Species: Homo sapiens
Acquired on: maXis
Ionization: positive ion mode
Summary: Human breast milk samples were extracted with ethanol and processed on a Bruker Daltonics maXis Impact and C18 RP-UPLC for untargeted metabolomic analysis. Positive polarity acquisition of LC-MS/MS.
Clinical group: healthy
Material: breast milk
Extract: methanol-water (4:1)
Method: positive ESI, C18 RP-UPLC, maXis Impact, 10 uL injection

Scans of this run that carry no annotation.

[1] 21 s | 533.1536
strong	191.0375; 272.0653; 353.0914; 362.0952
medium	182.0332; 200.0425; 263.0587; 279.0378; 281.0694; 321.0489; 344.0845
weak	242.0503; 261.0287; 332.0839; 363.0601; 363.0945; 381.0728

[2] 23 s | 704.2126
strong	362.0959; 365.1050
medium	163.0593
weak	325.1116; 353.0906; 366.1075

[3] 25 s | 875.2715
strong	362.0961
medium	363.0970; 533.1543
weak	353.0912; 533.6542

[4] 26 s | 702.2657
strong	362.0964
medium	145.0487; 163.0593; 325.1105; 353.0895; 365.1031
weak	263.0600; 272.0643; 281.0690; 363.0994

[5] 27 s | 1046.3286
strong	362.0965; 533.1543
medium	363.0981; 365.1051; 533.6552
weak	325.1111; 534.1549

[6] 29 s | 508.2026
strong	120.0798; 166.0848
medium	121.0851; 149.0581; 167.0875; 365.1021
weak	131.0498; 145.0499

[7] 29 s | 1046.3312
strong	362.0969; 533.1541
medium	365.1055; 533.6569
weak	343.1216; 534.1559

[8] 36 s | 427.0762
strong	261.0308; 279.0374
medium	158.9970; 170.9958; 177.0053; 182.0296; 185.0103; 189.0080; 191.0236; 194.9914; 201.0061; 213.0066; 219.0143; 237.0214; 262.0356; 272.0696; 280.0406
weak	153.0284; 195.0144; 203.0227; 243.9946; 297.0487

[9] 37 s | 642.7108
strong	362.0954
medium	272.0693; 321.0570; 353.0942; 363.0984; 364.0919; 365.1004
weak	182.0341; 191.0367; 214.0193; 237.0273; 261.0287; 263.0567; 295.9925; 298.0579; 301.0905; 315.0401; 318.8871; 361.9624; 446.3078; 461.0525; 466.1447

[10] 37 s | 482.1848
strong	140.0676
medium	170.9939; 261.0253
weak	126.0536; 141.0652; 142.0225; 145.9691; 157.9652; 207.0262; 237.0000; 240.0253; 247.0532; 259.0422; 269.0070; 279.0367; 293.8624; 332.0567; 337.1138; 353.1059; 365.1241; 387.9630; 389.0539

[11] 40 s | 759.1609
strong	279.0354; 321.0488; 417.0480; 435.0583; 483.1041; 603.1460
medium	261.0281; 262.0262; 365.0978; 366.1173; 393.0695; 419.0490; 437.0655; 451.0744; 484.1055; 604.1473
weak	318.9848; 348.9961; 418.0644; 418.1926; 540.9743; 743.1146

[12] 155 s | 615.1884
strong	337.1042
medium	301.0721; 338.1047

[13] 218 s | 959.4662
strong	211.1427; 286.1766
medium	183.1466; 212.1460; 287.1800; 728.4150; 858.4039; 863.1628
weak	189.1229; 266.9857; 337.1089; 365.1071; 385.2410; 428.1887; 463.2424; 671.0067; 671.3884; 681.8102; 764.6854; 827.8993; 858.6850; 859.4467

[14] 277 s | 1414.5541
strong	183.1496; 185.1638; 211.1461; 213.1596; 226.1208; 310.2131; 453.2428; 552.3146
medium	169.1338; 212.1467; 311.2094; 354.1766; 395.2997; 396.3021; 423.2921; 424.3069; 862.4722; 1143.6772; 1308.7261; 1309.2273; 1361.7628; 1362.0486

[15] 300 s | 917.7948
strong	183.1478; 211.1440; 226.1177; 323.1692
medium	86.0925; 129.1019; 197.1286; 198.1217; 212.1050; 245.1313; 325.1866; 354.1782; 436.2611; 453.2441; 470.2507; 509.3028; 511.2819; 598.3024; 624.3799; 666.3765; 697.3690; 729.4041

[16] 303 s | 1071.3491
strong	183.1500; 211.1430; 226.1172; 354.1756; 436.2539; 511.2827; 624.3728
medium	110.0694; 115.0835; 184.1520; 198.1246; 242.1464; 252.1157; 257.1237; 309.1544; 342.1820; 484.7825; 598.3155; 640.3657; 640.8892; 862.4767; 881.5457

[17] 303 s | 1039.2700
strong	183.1465; 226.1163
medium	115.0868; 181.0993; 198.1263; 209.0915; 211.1399; 212.1395; 217.1319; 243.1500; 268.1682; 296.1749; 323.1700; 324.1689; 325.1840; 354.1809; 396.2274; 408.2651; 436.2472; 598.3035; 624.3708; 727.9128

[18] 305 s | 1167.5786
strong	183.1501; 211.1429; 226.1177; 257.1249; 323.1716; 436.2545; 511.2908; 598.3006; 624.3679; 640.3752; 862.4830; 1059.6276
medium	226.1570; 309.1588; 388.1714; 437.2570; 507.2170; 625.3727; 753.4319; 905.4942; 1060.6042; 1143.6537

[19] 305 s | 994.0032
strong	183.1495; 226.1163
medium	115.0830; 129.1012; 169.1349; 198.1245; 211.1426; 217.1355; 226.1550; 227.1171; 245.1305; 268.1613; 323.1734; 327.1624; 354.1748; 436.2492; 437.2568; 453.2471; 507.2219; 583.8334; 640.3732; 640.8880

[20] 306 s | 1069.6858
strong	183.1481; 211.1438; 226.1180
medium	110.0706; 169.1327; 198.1236; 226.1540; 309.1524; 323.1719; 327.1662; 354.1788; 436.2543; 444.2333; 453.2437; 507.2222; 511.2898; 598.3000; 624.3748; 640.3726; 640.8799; 697.3708; 753.4397

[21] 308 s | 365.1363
strong	237.1001
medium	183.0676; 219.0924; 238.1038; 255.1085
weak	201.0793; 242.0920; 256.1139

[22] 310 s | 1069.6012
strong	183.1488; 211.1425; 226.1172; 323.1699; 354.1808; 436.2518
medium	115.0862; 198.1219; 205.1189; 212.1447; 309.1502; 339.2025; 415.2581; 507.2220; 511.2821; 552.3122; 598.2972; 624.3731; 640.3699; 640.8845; 854.4139; 955.5374

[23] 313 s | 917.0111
strong	183.1478; 211.1416; 226.1183; 354.1778
medium	198.1226; 217.1342; 233.1253; 243.1428; 245.1297; 268.1209; 308.1931; 309.1564; 323.1676; 408.2629; 436.2220; 511.2870; 598.2954; 604.8307; 624.3632; 640.3533; 697.3615; 753.4355

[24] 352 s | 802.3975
strong	337.2733; 338.2754
medium	220.0421; 250.0437; 448.1208; 466.1321; 556.3085
weak	152.0690; 175.1536; 179.0793; 184.0723; 221.0445; 268.0603; 364.8080; 454.1525; 459.1203; 552.3102; 569.8755; 575.2963; 604.3442; 610.4552; 758.7585

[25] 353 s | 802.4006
strong	337.2726
medium	220.0323; 250.0471; 338.2744
weak	142.0256; 153.0260; 188.9151; 251.0995; 263.2330; 294.0717; 297.0419; 300.9712; 322.8286; 323.8819; 331.2311; 337.9929; 403.9982; 436.0340; 449.0703; 489.1384; 610.9866; 705.9473

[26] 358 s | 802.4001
strong	337.2731; 556.3024
medium	122.0575; 134.0584; 140.0710; 152.0700; 170.0762; 220.0354; 338.2760; 350.1433; 538.3002; 557.3115; 568.2999; 586.3167; 604.3162; 766.3832; 802.3943
weak	188.0899; 206.0996; 478.2835; 539.3060; 605.3240

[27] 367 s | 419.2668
strong	247.1203; 265.1313
medium	211.1020; 229.1117; 266.1361; 283.1418
weak	248.1231

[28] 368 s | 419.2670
strong	247.1197; 265.1327
medium	211.0979; 229.1084; 248.1218; 266.1361; 283.1408
weak	236.1426; 265.0967; 419.2639

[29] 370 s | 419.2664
strong	247.1235; 265.1310
medium	190.9565; 229.1116
weak	105.0322; 105.0675; 158.9041; 171.0244; 197.9875; 230.1089; 241.9022; 283.1455; 285.2039; 287.0344; 305.9760; 335.0185; 372.2492

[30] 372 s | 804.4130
strong	220.0351; 339.2915
medium	142.9989; 149.1337; 152.0607; 250.0502; 268.0558; 314.9554; 340.2976; 341.2910; 558.3161
weak	100.9404; 151.1500; 211.1120; 339.1972; 353.0528; 359.1143; 396.9164; 453.0812; 480.3114; 523.3463; 540.3137
